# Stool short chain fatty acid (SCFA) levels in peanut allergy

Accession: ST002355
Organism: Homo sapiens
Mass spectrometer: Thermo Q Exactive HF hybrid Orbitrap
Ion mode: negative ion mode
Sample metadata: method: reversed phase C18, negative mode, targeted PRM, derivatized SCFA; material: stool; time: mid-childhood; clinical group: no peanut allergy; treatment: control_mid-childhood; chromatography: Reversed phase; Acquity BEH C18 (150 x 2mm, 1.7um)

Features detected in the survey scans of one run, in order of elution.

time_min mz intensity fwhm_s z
6.80 384.8745 6.5e3 5 -
6.80 190.9463 6.3e3 3 -
6.80 286.9214 6.2e3 1 -
6.80 236.0863 1.1e4 3 -
6.80 357.1201 9.9e3 3 -
6.81 357.1374 7.9e3 14 -
6.81 355.8546 7.8e3 3 -
6.81 219.9493 7.1e3 32 -
6.81 259.9089 6.8e3 4 -
6.82 259.1183 6.7e3 27 -
6.82 319.0771 6.2e3 3 -
6.82 315.0904 1.6e4 21 -
6.82 165.0294 9.5e3 3 -
6.82 385.1324 6.5e3 6 -
6.83 279.1094 9.3e3 3 -
6.83 314.9235 9.3e3 62 -
6.83 215.0665 7.8e3 6 -
6.83 209.0117 6.5e3 3 -
6.83 230.1109 1.1e4 10 -
6.83 251.0895 9.1e3 7 -
6.83 297.0951 7.8e3 6 -
6.83 204.8919 6.6e3 9 -
6.83 207.9752 6.3e3 2 -
6.83 384.8933 6.2e3 2 -
6.84 212.0193 2.7e4 44 -
6.84 198.9218 7.7e3 8 -
6.84 387.8757 6.8e3 6 -
6.84 432.8647 6.5e3 7 -
6.84 177.9045 6.4e3 3 -
6.84 265.9100 6.2e3 11 -
6.84 343.8931 8.3e3 3 -
6.84 301.1289 6.5e3 1 -
6.84 318.9516 6.5e3 1 -
6.84 373.9045 6.3e3 4 -
6.84 257.0848 6.2e3 3 -
6.85 413.2179 1.2e4 2 -
6.85 367.2120 1.1e4 2 -
6.85 252.0620 8.2e3 3 -
6.85 261.8505 8.0e3 19 -
6.85 243.0100 6.2e3 4 -
6.85 160.9138 1.8e4 2 -
6.85 389.8911 1.1e4 24 -
6.85 197.8070 7.2e3 7 -
6.85 352.9116 6.4e3 7 -
6.86 196.9458 1.8e4 70 -
6.86 242.8748 1.0e4 8 -
6.86 157.0858 8.0e3 4 -
6.86 312.9348 8.0e3 32 -
6.86 231.1231 8.2e3 3 -
6.87 310.9976 9.4e3 2 -
6.87 424.9110 9.0e3 7 -
6.87 186.1125 8.8e3 3 -
6.87 160.9140 1.8e4 4 -
6.87 169.0909 1.3e4 4 -
6.87 183.1016 1.3e4 16 -
6.87 163.9401 8.7e3 3 -
6.88 482.1269 2.6e4 4 -
6.88 415.9849 2.2e4 5 -
6.88 320.8904 9.9e3 32 -
6.89 296.0882 2.7e4 3 -
6.89 389.0239 2.3e4 4 -
6.89 174.9970 1.9e4 3 -
6.89 288.9528 1.9e4 4 -
6.89 317.0241 1.7e4 4 -
6.89 349.0785 1.6e4 4 -
6.89 331.0395 1.6e4 5 -
6.89 207.9178 1.4e4 3 -
6.89 192.0656 1.3e4 26 -
6.89 181.0154 1.3e4 15 -
6.89 251.1477 1.3e4 5 -
6.89 313.0001 1.3e4 5 -
6.89 197.9222 1.1e4 19 -
6.89 176.8996 1.1e4 3 -
6.89 185.0421 1.1e4 33 -
6.89 153.0515 2.7e4 4 -
6.89 293.0299 2.0e4 5 -
6.89 349.9943 2.0e4 3 -
6.89 311.0022 2.0e4 4 -
6.89 252.0744 1.9e4 4 -
6.89 277.0963 1.9e4 6 -
6.89 345.1823 1.5e4 4 -
6.89 309.8696 1.3e4 6 -
6.89 197.1083 1.3e4 5 -
6.90 305.0001 1.8e4 4 -
6.90 301.1198 1.7e4 2 -
6.90 224.4998 1.6e4 5 -
6.90 176.8162 1.1e4 5 -
6.90 400.9089 8.3e3 28 -
6.90 174.9131 2.1e4 3 -
6.90 313.9896 2.0e4 5 -
6.90 383.0163 1.4e4 2 -
6.90 250.9642 1.3e4 21 -
6.90 385.8793 1.3e4 10 -
6.90 251.0063 1.2e4 3 -
6.91 330.1458 1.8e4 6 -
6.91 211.0910 1.8e4 5 -
6.91 245.1024 1.5e4 6 -
6.91 197.0811 1.3e4 7 -
6.92 309.0410 2.2e4 21 -
6.92 241.8819 2.0e4 65 -
6.92 196.9459 1.5e4 70 -
6.92 285.0507 1.4e4 2 -
6.92 320.8857 1.0e4 14 -
6.92 168.9190 9.0e3 2 -
6.92 242.0568 1.9e4 24 -
6.92 325.9059 1.4e4 67 -
6.92 170.9843 1.3e4 55 -
6.92 201.0759 1.3e4 4 -
6.92 186.9382 1.1e4 7 -
6.92 327.9734 1.0e4 21 -
6.92 316.8742 1.0e4 24 -
6.92 173.0444 8.5e3 3 -
6.93 244.9848 2.1e4 40 -
6.93 200.9854 1.9e4 12 -
6.93 210.9830 1.3e4 3 -
6.93 243.0491 1.2e4 6 -
6.93 181.9309 8.2e3 10 -
6.93 231.0868 2.4e4 31 -
6.93 269.1028 1.4e4 27 -
6.93 352.9948 1.4e4 4 -
6.93 362.9021 1.3e4 10 -
6.93 237.9555 1.2e4 4 -
6.93 154.9453 1.0e4 24 -
6.93 342.9470 9.3e3 61 -
6.94 420.9824 2.5e4 4 -
6.94 160.9141 1.6e4 2 -
6.94 182.8956 1.3e4 11 -
6.94 225.1126 1.3e4 4 -
6.94 183.9135 1.0e4 4 -
6.94 306.0493 1.9e4 2 -
6.94 397.1298 1.2e4 5 -
6.94 160.8915 1.0e4 5 -
6.94 284.8857 9.5e3 1 -
6.94 235.9902 8.4e3 8 -
6.94 240.9247 7.9e3 2 -
6.94 229.8736 1.5e4 37 -
6.94 430.9278 9.6e3 8 -
6.94 176.8162 9.0e3 9 -
6.94 166.9422 8.1e3 9 -
6.94 266.9941 7.7e3 17 -
6.95 322.0651 1.9e4 4 -
6.95 283.0853 1.4e4 3 -
6.95 218.3204 1.2e4 1 -
6.95 170.8697 1.0e4 10 -
6.95 283.0642 9.4e3 22 -
6.95 156.0654 8.3e3 5 -
6.95 265.9272 8.1e3 14 -
6.95 452.8713 7.5e3 3 -
6.95 360.8574 1.1e4 31 -
6.95 314.8733 9.8e3 2 -
6.95 180.9299 9.5e3 3 -
6.95 369.9051 9.5e3 64 -
6.95 312.8846 9.2e3 9 -
6.95 399.9193 8.9e3 64 -
6.95 159.9807 8.8e3 16 -
6.96 222.9054 1.2e4 52 -
6.96 204.9015 1.1e4 7 -
6.96 437.8480 8.6e3 2 -
6.96 234.1574 8.2e3 5 -
6.96 384.8745 7.9e3 2 -
6.96 315.0904 7.6e3 11 -
6.96 301.1288 6.8e3 2 -
6.96 212.8861 6.6e3 3 -
6.96 224.9120 1.3e4 34 -
6.96 332.9372 1.2e4 3 -
6.96 249.9341 1.1e4 20 -
6.96 311.0446 9.6e3 16 -
6.96 259.0132 6.5e3 2 -
6.97 306.9607 2.4e4 3 -
6.97 160.9140 1.4e4 1 -
6.97 392.8693 1.1e4 66 -
6.97 168.9473 8.8e3 1 -
6.97 180.0404 7.4e3 3 -
6.97 273.0977 7.3e3 2 -
6.97 384.8933 7.1e3 3 -
6.97 215.0665 6.8e3 9 -
6.97 385.0490 6.7e3 5 -
6.97 196.9211 6.2e3 3 -
6.97 274.9598 7.3e3 19 -
6.97 387.8756 6.2e3 4 -
6.98 215.9257 1.1e4 45 -
6.98 286.9078 8.8e3 4 -
6.98 244.9596 7.5e3 27 -
6.98 251.0895 6.9e3 3 -
6.98 288.9142 9.0e3 64 -
6.98 295.8813 7.7e3 3 -
6.98 236.1034 7.4e3 6 -
6.98 179.0340 6.3e3 2 -
6.99 162.0185 9.1e3 60 -
6.99 315.1446 7.7e3 18 -
6.99 426.8477 6.3e3 12 -
6.99 352.0703 6.3e3 1 -
7.00 160.9140 1.5e4 1 -
7.00 160.8408 1.3e4 24 -
7.00 165.9295 8.3e3 6 -
7.00 384.0809 1.4e4 2 -
7.00 379.0891 9.7e3 2 -
7.00 217.1074 8.0e3 13 -
7.00 198.9218 7.7e3 4 -
7.00 152.9242 6.3e3 3 -
7.01 240.9103 9.2e3 42 -
7.01 238.8893 7.2e3 27 -
7.01 373.1322 6.4e3 3 -
7.02 160.9140 1.4e4 1 -
7.02 213.0549 1.2e4 3 -
7.02 335.1496 1.1e4 10 -
7.02 229.1439 8.2e3 6 -
7.02 265.8505 1.9e4 67 -
7.02 249.0314 6.4e3 2 -
7.02 297.0951 6.7e3 10 -
7.02 189.0759 6.3e3 11 -
7.03 209.9345 1.0e4 64 -
7.03 265.9101 7.8e3 9 -
7.03 201.1123 7.8e3 9 -
7.03 174.9972 1.5e4 5 -
7.03 249.9182 6.2e3 16 -
7.03 158.8917 6.1e3 4 -
7.04 237.9555 6.7e3 16 -
7.04 239.1223 6.6e3 4 -
7.04 373.9046 6.3e3 5 -
7.04 199.8988 1.8e4 74 -
7.04 478.1241 7.3e3 2 -
7.05 365.8884 1.1e4 36 -
7.05 231.1231 8.7e3 11 -
7.05 280.9377 6.2e3 3 -
7.05 335.0994 6.1e3 1 -
7.05 294.0728 2.7e4 3 -
7.05 357.0683 1.7e4 3 -
7.05 256.8945 9.5e3 37 -
7.05 230.1109 8.6e3 19 -
7.06 438.8734 1.2e4 66 -
7.06 261.8919 1.1e4 65 -
7.06 169.8326 9.0e3 31 -
7.06 330.0494 8.6e3 3 -
7.06 366.8743 8.3e3 54 -
7.06 166.0134 6.8e3 6 -
7.06 356.9404 6.7e3 4 -
7.06 243.0868 6.5e3 11 -
7.06 160.9142 1.4e4 5 -
7.06 181.0166 9.4e3 3 -
7.06 398.8860 7.0e3 4 -
7.06 444.8906 6.9e3 9 -
7.06 180.9115 6.7e3 6 -
7.07 437.8479 9.0e3 59 -
7.07 259.1182 7.2e3 5 -
7.07 272.8894 6.6e3 2 -
7.07 173.0445 6.3e3 11 -
7.07 240.9241 7.2e3 6 -
7.07 297.1339 6.6e3 5 -
7.08 279.9542 7.1e3 3 -
7.08 209.0117 6.4e3 7 -
7.08 296.9503 6.4e3 5 -
7.09 287.0440 1.6e4 3 -
7.09 294.9846 1.3e4 59 -
7.09 273.1340 7.7e3 22 -
7.09 343.8931 6.9e3 14 -
7.09 273.0977 6.4e3 6 -
7.09 159.8927 6.2e3 2 -
7.09 293.1252 1.0e4 2 -
7.09 241.0383 8.2e3 2 -
7.09 223.0276 7.4e3 3 -
7.09 176.8162 6.4e3 3 -
7.10 366.9301 7.2e3 9 -
7.10 345.8637 6.8e3 2 -
7.10 385.1324 6.6e3 2 -
7.10 411.8543 6.2e3 6 -
7.10 170.8321 1.0e4 57 -
7.10 241.1076 8.3e3 18 -
7.10 298.0831 7.6e3 4 -
7.10 312.8846 7.5e3 38 -
7.10 200.0095 7.0e3 4 -
7.11 352.9117 7.0e3 4 -
7.11 251.0895 7.0e3 7 -
7.11 162.8379 1.4e4 31 -
7.11 259.9089 7.5e3 14 -
7.11 299.1131 6.2e3 3 -
7.11 314.9235 7.9e3 27 -
7.11 225.1125 7.3e3 12 -
7.11 156.0654 6.3e3 6 -
7.12 160.9141 1.5e4 4 -
7.12 170.8698 7.8e3 22 -
7.12 227.0530 7.0e3 15 -
7.12 313.8800 7.0e3 15 -
7.12 187.9408 6.4e3 3 -
7.12 207.9752 6.3e3 2 -
7.13 255.1234 1.3e4 18 -
7.13 400.9088 9.0e3 64 -
7.13 324.9421 7.4e3 35 -
7.13 242.8748 7.3e3 6 -
7.13 259.0132 6.8e3 21 -
7.13 430.9278 6.8e3 7 -
7.13 215.0665 6.6e3 7 -
7.13 398.8860 6.2e3 4 -
7.13 165.9295 8.0e3 11 -
7.13 196.9210 7.4e3 3 -
7.14 239.1223 6.6e3 6 -
7.14 282.9493 6.5e3 9 -
7.15 236.1034 9.6e3 43 -
7.15 263.8890 7.4e3 27 -
7.15 362.1466 6.7e3 3 -
7.15 315.0905 6.2e3 3 -
7.16 154.9893 9.8e3 65 -
7.16 181.0161 9.1e3 3 -
7.16 235.9915 6.6e3 4 -
7.16 318.9517 6.2e3 3 -
7.17 212.8861 7.8e3 9 -
7.17 198.9218 6.7e3 8 -
7.17 384.8622 6.5e3 6 -
7.17 320.9032 1.1e4 62 -
7.17 243.0869 7.4e3 4 -
7.18 321.0772 7.4e3 6 -
7.18 219.8447 6.1e3 3 -
7.18 166.9422 6.7e3 17 -
7.18 301.9051 6.7e3 8 -
7.18 166.0134 6.6e3 3 -
7.19 180.0404 2.2e4 3 -
7.19 187.8726 1.2e4 43 -
7.19 377.0654 7.8e3 3 -
7.19 198.0784 7.5e3 13 -
7.19 420.8406 1.2e4 66 -
7.19 452.8713 6.2e3 2 -
7.19 409.0761 1.3e4 3 -
7.19 189.8697 7.7e3 27 -
7.19 373.1685 6.4e3 17 -
7.19 175.0600 6.3e3 13 -
7.20 213.1124 7.0e3 11 -
7.20 269.0849 6.5e3 2 -
7.20 366.9303 6.4e3 2 -
7.21 385.9384 7.3e3 14 -
7.21 386.8617 6.5e3 4 -
7.21 280.9378 6.5e3 4 -
7.21 390.8915 6.4e3 2 -
7.21 284.8857 8.1e3 63 -
7.22 257.8186 1.4e4 61 -
7.22 243.9555 9.8e3 66 -
7.22 193.0497 1.1e4 11 -
7.22 339.9078 1.1e4 37 -
7.22 351.9006 9.1e3 60 -
7.22 411.8543 7.5e3 8 -
7.22 265.1475 7.2e3 10 -
7.22 156.0654 7.2e3 15 -
7.22 259.9089 6.6e3 25 -
7.22 352.9116 6.4e3 9 -
7.22 177.9045 6.2e3 5 -
7.23 162.0839 1.9e4 3 -
7.23 230.0719 1.4e4 3 -
7.23 317.0885 7.6e3 2 -
7.23 242.8751 7.2e3 2 -
7.23 200.9396 7.3e3 3 -
7.23 219.8446 6.5e3 3 -
7.24 168.9478 7.5e3 20 -
7.24 234.1574 7.0e3 13 -
7.25 160.9142 1.4e4 4 -
7.25 159.9806 6.6e3 1 -
7.25 207.9752 6.2e3 3 -
7.25 174.9959 1.8e4 8 -
7.25 181.0153 1.1e4 8 -
7.25 235.9898 8.2e3 16 -
7.25 204.9658 6.7e3 4 -
7.25 199.0015 6.5e3 4 -
7.25 197.8070 6.4e3 10 -
7.25 183.9135 6.5e3 9 -
7.25 373.9046 6.4e3 18 -
7.25 231.1231 6.1e3 3 -
7.26 293.1252 1.1e4 3 -
7.26 345.1702 6.9e3 7 -
7.26 227.0530 6.5e3 4 -
7.26 160.9140 1.5e4 1 -
7.26 429.8589 1.4e4 65 -
7.26 200.1283 7.8e3 18 -
7.27 247.8896 7.5e3 38 -
7.27 265.9101 7.3e3 7 -
7.27 344.1613 7.1e3 10 -
7.27 187.9408 6.7e3 3 -
7.27 215.0665 6.6e3 5 -
7.27 432.8647 8.1e3 15 -
7.27 385.0489 6.2e3 3 -
7.28 297.1340 1.1e4 22 -
7.28 371.1529 8.8e3 23 -
7.28 241.1075 6.9e3 4 -
7.29 182.0639 1.6e4 3 -
7.29 411.8931 8.1e3 37 -
7.30 317.0613 2.1e4 28 -
7.30 214.1440 1.6e4 13 -
7.30 292.9084 1.3e4 67 -
7.30 174.0010 9.4e3 64 -
7.30 209.0117 8.3e3 12 -
7.30 175.0600 7.5e3 6 -
7.30 160.8915 6.9e3 7 -
7.30 176.8162 6.4e3 4 -
7.31 310.1564 1.6e4 3 -
7.31 334.0652 1.6e4 3 -
7.31 179.0451 1.4e4 3 -
7.31 397.1297 1.4e4 13 -
7.31 369.1372 8.2e3 18 -
7.31 196.9209 7.6e3 13 -
7.31 198.9217 7.4e3 7 -
7.31 366.9301 6.9e3 7 -
7.31 166.0134 6.9e3 6 -
7.31 173.0445 6.5e3 8 -
